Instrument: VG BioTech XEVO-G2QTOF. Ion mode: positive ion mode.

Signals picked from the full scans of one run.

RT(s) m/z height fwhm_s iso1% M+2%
44 588.816 2.5e3 3 26 33
44 132.999 2.4e3 4 - -
44 218.950 2.1e3 3 - -
44 573.839 1.6e3 3 - -
44 218.985 9.1e2 3 - -
44 128.020 1.1e4 4 - -
44 344.876 5.6e3 3 10 5
44 474.835 2.6e3 3 11 11
44 183.965 1.7e3 4 - -
44 398.906 1.7e3 3 - -
44 199.942 4.4e3 3 - -
44 86.994 2.1e3 3 - -
44 217.953 1.9e3 4 - -
44 400.904 1.4e3 3 27 -
44 152.037 1.3e3 4 - -
44 399.909 1.1e3 1 - -
44 313.923 9.7e2 3 - -
44 110.009 3.5e4 4 - -
44 84.961 9.9e3 4 - -
44 223.990 7.8e3 4 - -
44 112.007 6.2e3 4 - -
44 239.968 4.9e3 4 - -
44 200.939 4.4e3 3 - -
44 232.929 2.8e3 4 - -
44 81.521 1.7e3 3 - -
44 460.857 1.7e3 3 17 -
44 574.834 1.3e3 1 27 -
44 182.963 5.3e3 3 - -
44 130.966 3.8e3 4 - -
44 184.961 1.8e3 3 15 -
44 329.901 1.5e3 3 - -
44 102.971 1.1e3 4 - -
44 702.793 9.3e2 2 - -
44 225.988 2.4e3 3 - -
45 572.839 3.2e3 3 37 -
45 312.922 2.6e3 4 - -
45 131.130 1.5e4 3 - -
45 143.998 1.4e3 4 - -
45 148.977 9.6e2 3 - -
45 114.103 7.8e3 2 - -
45 132.133 1.3e3 2 - -
46 130.087 1.0e3 1 - -
47 366.867 8.9e2 1 - -
47 338.843 1.9e3 2 - -
47 320.868 5.0e3 1 17 45
47 236.907 1.4e3 2 - -
47 550.762 1.0e3 1 - -
47 336.845 7.0e3 2 - -
47 488.792 1.4e3 2 - -
47 504.768 1.1e3 1 - -
47 420.806 9.7e2 1 - -
48 542.734 5.9e3 2 - -
48 124.924 2.7e3 2 - -
48 290.848 2.3e4 2 - -
48 208.885 5.2e3 2 4 10
48 274.875 3.0e3 2 6 27
48 189.161 2.3e3 2 - -
48 528.758 9.1e2 2 - -
48 460.770 3.0e3 2 - -
48 122.925 1.6e4 2 - -
48 292.847 7.2e3 2 4 16
48 458.771 6.1e3 2 - -
48 544.732 2.8e3 2 - -
48 442.797 1.7e3 2 - -
48 374.810 1.2e3 2 - -
48 206.887 2.3e4 2 3 -
48 526.759 2.3e3 2 - -
48 266.161 1.8e3 2 - -
48 190.913 1.5e3 2 - -
49 231.990 1.9e3 2 - -
49 251.032 1.1e3 2 - -
50 156.078 2.0e3 2 - -
50 319.875 1.2e3 1 - -
50 110.010 9.9e2 3 - -
50 151.952 2.7e3 1 - -
50 175.120 2.5e3 3 - -
50 208.973 1.2e3 2 - -
50 181.963 1.0e3 1 - -
50 104.108 2.0e4 3 8 -
51 265.025 1.3e3 2 - -
51 207.207 1.2e3 2 - -
51 133.061 1.2e3 2 - -
51 222.990 9.6e2 2 - -
51 200.046 9.0e2 1 - -
51 254.020 1.4e3 3 - -
51 192.057 8.7e2 1 - -
52 195.978 1.1e3 2 - -
52 130.051 5.9e3 3 - -
52 147.077 2.5e3 3 7 -
52 216.066 1.2e3 1 - -
52 104.072 3.8e3 2 - -
52 381.080 3.3e3 4 18 -
52 87.045 1.1e3 2 - -
52 216.064 1.4e3 2 - -
52 298.066 3.0e3 2 - -
52 102.056 1.9e3 3 6 -
52 277.140 9.9e2 1 - -
52 236.993 1.9e3 2 - -
53 280.092 1.4e3 2 10 -
53 132.066 1.2e3 2 - -
53 140.544 8.6e2 2 - -
53 296.067 3.2e4 2 10 -
53 277.085 2.0e3 2 - -
53 515.214 1.7e3 2 24 -
53 120.066 6.9e3 2 7 -
53 260.116 9.5e2 2 - -
53 258.111 4.1e4 3 - -
53 238.565 1.7e3 2 19 -
53 553.170 1.5e3 2 - -
53 269.095 9.3e2 1 - -
53 279.048 1.3e3 2 19 18
53 200.045 9.2e2 1 - -
53 259.114 4.7e3 3 - -
53 249.039 1.5e3 3 - -
54 335.074 3.0e3 3 - -
54 148.061 1.7e3 2 - -
54 203.053 1.3e3 2 - -
54 219.027 1.8e3 3 - -
54 373.030 2.0e3 2 - -
54 617.167 1.1e3 1 31 15
55 285.013 1.3e3 2 - -
55 173.022 2.1e3 2 - -
55 247.058 3.2e3 2 - -
56 255.109 1.2e3 1 - -
56 127.040 9.3e2 1 - -
57 163.061 1.1e3 2 - -
57 455.117 9.6e3 2 21 -
57 532.225 1.1e4 2 22 6
58 231.135 2.5e3 1 - -
58 400.118 1.0e3 1 20 -
58 353.086 1.0e3 1 - -
58 457.117 1.3e3 2 - -
58 399.110 1.2e3 1 - -
58 368.168 9.6e2 1 - -
58 71.070 9.3e2 2 - -
58 384.152 9.1e2 1 - -
58 116.071 4.2e5 2 6 1
58 70.066 1.5e4 2 - -
58 381.080 1.4e4 1 15 12
58 800.305 1.1e3 1 49 14
59 458.187 2.5e4 2 23 -
59 620.242 7.7e3 2 28 8
59 162.077 1.8e3 3 - -
59 271.082 1.3e3 3 - -
59 99.045 1.4e3 2 - -
59 247.061 8.7e2 1 - -
60 85.029 5.1e3 3 8 2
60 127.040 1.3e4 3 9 -
60 97.029 2.3e3 3 11 -
60 343.125 2.1e3 3 23 -
60 289.093 2.1e3 3 20 4
60 326.118 1.4e3 2 35 -
60 69.034 1.2e3 1 - -
60 487.166 1.0e3 1 - -
60 204.088 1.0e3 2 - -
60 109.029 1.9e3 2 - -
60 182.032 1.1e3 3 - -
60 145.050 7.2e3 3 10 -
60 163.061 3.3e3 3 11 -
60 196.047 2.8e3 2 - -
60 505.178 1.0e3 2 - -
60 325.114 8.8e3 3 - -
60 358.100 1.7e3 2 19 -
60 69.035 1.1e3 2 - -
60 173.092 1.5e3 3 - -
61 543.134 2.2e3 4 - -
61 362.099 9.8e2 3 - -
62 622.256 1.4e3 1 - -
62 533.155 9.7e2 3 - -
62 461.207 1.9e3 3 29 -
62 460.203 8.3e3 4 - -
62 118.087 8.7e3 4 - -
63 72.082 2.1e3 3 - -
63 365.107 1.9e3 9 - -
63 622.254 1.1e3 2 - -
65 533.154 9.2e2 3 38 -
65 362.098 1.3e3 4 24 -
66 396.035 1.2e3 3 - -
66 275.993 1.1e3 7 - -
66 325.115 1.1e3 4 23 -
70 277.974 1.5e3 4 18 -
70 322.971 8.5e2 4 13 -
71 72.083 1.3e3 1 - -
73 72.082 1.8e3 4 8 -
74 381.078 1.0e3 1 - -
80 113.965 8.5e2 10 - -
80 219.099 9.0e2 3 - -
83 182.032 1.8e3 3 - -
83 118.033 8.9e2 2 - -
87 133.033 1.4e3 4 12 -
88 150.059 1.6e3 4 - -
98 158.962 1.9e3 28 - -
99 141.959 3.4e3 28 9 -
100 358.099 1.4e3 5 - -
102 186.957 9.3e2 6 - -
104 128.053 1.7e3 2 - -
104 491.975 1.1e3 2 - -
105 332.134 1.7e3 2 - -
105 130.033 1.2e3 2 - -
105 198.042 3.3e3 2 8 -
105 164.074 2.1e3 3 11 6
105 795.145 1.1e3 1 30 36
105 358.099 1.3e4 2 - -
105 411.010 2.1e3 4 - -
105 332.135 1.6e3 1 15 -
105 196.046 2.8e4 3 10 -
105 146.064 2.6e3 2 6 -
105 359.102 2.2e3 2 - -
105 360.095 1.6e3 2 18 -
105 132.048 1.4e3 2 - -
105 290.135 3.4e3 3 14 9
105 129.038 9.4e2 1 - -
106 130.050 5.9e3 2 - -
106 211.964 1.6e3 4 13 17
106 326.967 1.9e3 2 21 -
106 256.961 9.6e2 3 - -
106 228.967 1.8e3 3 21 -
108 201.123 1.3e3 2 - -
108 213.124 1.8e4 6 14 2
108 119.050 1.2e3 2 - -
108 123.045 1.9e3 2 10 -
109 136.076 7.3e3 2 13 -
109 147.045 2.5e3 2 15 -
109 165.055 1.3e4 2 13 -
109 182.082 1.7e4 2 12 -
110 231.084 1.4e3 2 - -
110 470.109 1.2e3 1 28 10
112 268.105 5.0e3 2 17 -
112 136.063 1.6e3 2 - -
113 86.097 1.2e4 3 - -
113 132.102 4.2e4 3 8 -
113 87.101 9.4e2 2 - -
116 137.064 9.0e2 2 - -
117 132.103 4.1e4 3 8 1
117 372.116 1.8e3 2 - -
117 210.062 2.0e3 2 17 -
119 215.140 3.6e3 2 15 -
121 180.089 2.4e3 2 - -
122 254.162 1.8e3 2 22 -
124 275.111 1.1e3 2 - -
125 146.060 1.7e3 3 15 -
129 144.066 3.4e3 2 10 -
130 130.967 1.0e3 13 - -
132 180.066 1.3e3 2 11 -
132 210.076 1.9e3 2 - -
132 209.046 1.8e3 2 - -
133 226.072 4.1e3 3 17 -
136 247.130 1.8e3 2 - -
140 103.055 2.2e3 2 14 -
140 107.050 9.1e2 2 - -
140 166.087 9.1e4 2 11 1
140 120.081 7.4e4 3 10 -
140 131.050 5.9e3 2 - -
140 149.060 3.7e3 2 13 -
143 241.054 1.7e3 1 - -
143 240.051 1.1e4 3 14 -
145 162.056 1.2e3 1 - -
147 231.051 1.0e3 2 - -
148 127.040 1.1e3 2 - -
148 220.118 2.2e3 2 - -
148 342.213 1.5e3 5 25 -
151 319.137 9.4e2 5 - -
151 229.155 2.2e3 2 14 -
154 170.082 1.5e3 2 - -
154 158.082 1.5e3 4 - -
157 128.951 8.7e2 4 - -
161 229.156 1.9e3 2 - -
165 116.071 9.9e2 4 - -
168 130.066 8.6e2 2 17 -
169 159.093 3.9e3 2 - -
169 188.071 1.4e5 3 13 1
169 205.098 3.8e4 3 14 2
169 237.088 1.2e3 3 18 -
169 146.061 6.2e3 2 - -
169 132.082 1.5e3 2 13 -
169 277.167 2.9e3 2 - -
169 144.082 1.1e3 2 12 -
172 110.021 1.0e3 3 - -
173 116.072 9.9e2 11 - -
173 155.035 1.3e3 1 - -
177 130.967 1.5e3 24 - -
180 263.140 2.5e3 2 - -
182 207.066 1.8e3 3 - -
182 111.021 1.2e3 5 - -
182 277.167 1.3e3 2 - -
185 249.087 1.1e3 1 - -
185 252.109 4.9e3 3 15 13
185 414.162 1.6e3 2 - -
185 202.127 3.8e3 2 14 -
189 207.059 2.3e4 3 14 5
189 130.066 7.6e3 3 11 -
189 189.049 8.9e2 3 - -
189 369.113 4.1e3 3 28 9
190 422.024 1.4e3 4 31 -
192 219.103 1.2e3 2 - -
194 369.117 9.8e2 2 23 -
201 141.959 1.2e3 16 - -
202 440.041 2.1e3 4 - -
202 386.122 2.0e3 3 - -
202 116.071 9.1e2 14 - -
202 207.066 5.9e4 3 - -
202 387.127 9.4e2 2 - -
202 225.077 1.6e4 3 15 2
202 432.187 3.2e3 3 - -
202 795.234 1.2e3 2 37 -
202 208.069 8.0e3 3 12 -
202 425.085 1.2e3 3 17 -
202 175.040 3.6e3 3 - -
202 664.110 1.2e3 2 64 -
202 224.069 3.4e3 4 - -
202 441.047 1.6e3 3 23 -
202 607.153 1.0e3 2 - -
203 409.111 1.8e3 3 - -
204 308.114 3.1e3 3 - -
205 207.138 1.1e3 1 - -
205 207.141 8.7e2 2 - -
207 341.138 9.3e2 3 - -
208 432.187 1.7e3 3 - -
209 432.179 1.3e3 1 - -
210 128.951 8.9e2 7 - -
213 207.139 5.5e3 2 - -
213 432.260 1.7e3 2 26 -
213 208.143 9.7e2 1 - -
215 237.071 5.0e3 2 14 -
215 160.077 4.7e3 3 - -
215 399.123 2.2e3 2 - -
215 236.185 8.0e3 3 9 -
216 235.182 4.4e4 3 - -
218 233.086 1.2e3 2 - -
218 191.144 9.5e2 4 - -
219 209.155 1.2e3 4 13 -
220 325.053 1.2e3 2 - -
221 303.135 9.5e2 3 - -
222 172.097 3.1e3 3 - -
226 231.051 1.1e3 3 - -
226 127.039 1.4e3 3 - -
226 345.117 9.1e2 2 - -
231 186.957 1.6e3 51 - -
238 141.959 1.0e3 22 - -
240 130.967 1.4e3 38 - -
243 207.139 1.5e3 3 - -
243 219.103 1.6e3 2 20 -
245 182.987 9.2e2 7 - -
248 110.021 1.6e3 24 - -
249 182.191 8.8e2 1 - -
249 111.021 1.9e3 35 - -
250 355.119 1.8e3 3 - -
251 158.962 4.4e3 52 8 -
252 112.019 8.6e2 4 - -
252 183.066 1.3e3 2 20 -
253 209.155 1.4e3 2 - -
253 224.069 1.5e3 2 - -
253 325.108 1.3e3 2 - -
254 350.008 8.5e2 1 - -
254 209.149 9.4e2 1 - -
255 573.272 2.9e3 3 37 -
255 392.043 9.2e2 4 26 -
255 735.086 1.4e3 3 - -
255 379.042 1.4e3 4 - -
255 1076.162 1.0e3 3 72 32
255 342.089 9.0e2 3 - -
255 175.040 1.2e4 3 - -
255 209.071 3.1e3 3 - -
255 386.144 1.4e3 3 26 -
255 1415.244 1.0e3 2 - -
255 340.079 1.3e4 6 - -
255 358.114 8.6e2 2 - -
256 207.065 1.7e5 3 14 -
256 703.152 1.2e3 3 - -
256 209.045 8.7e2 6 - -
256 225.076 1.1e4 3 12 3
256 1075.163 2.0e3 3 - -
256 527.103 8.5e2 2 30 -
256 341.085 4.7e3 3 - -
256 323.077 4.2e3 2 20 -
256 176.044 1.7e3 4 - -
256 383.113 3.0e3 4 31 -
256 147.045 1.8e3 3 10 -
256 681.167 9.0e2 2 43 18
256 331.118 3.0e3 4 26 -
256 391.067 1.9e3 3 19 -
256 275.055 1.3e3 2 - -
256 633.110 9.3e2 2 - -
256 325.056 3.0e3 7 21 11
256 513.102 2.6e3 4 32 -
256 363.069 2.6e3 4 19 -
256 679.151 2.4e3 3 41 32
256 517.135 4.7e3 4 30 -
256 545.130 1.7e3 3 - -
256 649.130 2.1e3 2 - -
256 514.103 8.6e2 1 - -
257 275.057 1.1e3 1 - -
257 735.077 9.8e2 1 53 -
257 648.128 7.8e3 4 - -
257 231.066 1.6e3 3 - -
257 647.125 2.1e4 5 - -
257 229.976 1.0e3 4 15 47
258 649.129 1.7e3 2 - -
259 339.072 1.9e3 8 - -
259 386.144 1.4e3 3 - -
